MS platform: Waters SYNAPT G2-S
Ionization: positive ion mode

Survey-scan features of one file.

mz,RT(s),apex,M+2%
253.8553,848,4.2e2,-
216.8711,848,4.0e2,-
347.8184,848,3.9e2,-
451.7879,848,3.4e2,-
308.3261,848,3.0e2,-
209.9429,853,1.6e3,-
263.8685,853,8.3e2,-
113.9402,853,7.1e2,-
225.8565,853,4.4e2,-
248.8935,853,3.8e2,-
132.9044,853,3.3e2,-
270.8797,853,2.8e2,-
128.9718,856,5.8e2,-
140.9715,856,4.3e2,-
219.4139,856,4.1e2,-
204.9495,856,3.7e2,-
267.1343,856,2.1e2,-
221.9112,856,1.8e2,-
270.9067,861,1.3e3,-
152.9224,861,8.6e2,-
413.7632,861,2.9e2,-
271.9066,861,2.0e2,-
385.8372,865,9.0e2,-
276.8815,865,6.9e2,-
228.8890,865,5.1e2,-
296.9058,865,4.5e2,-
214.9143,868,4.5e2,-
288.9171,868,3.6e2,-
365.1077,868,3.5e2,-
257.8765,876,2.3e2,-
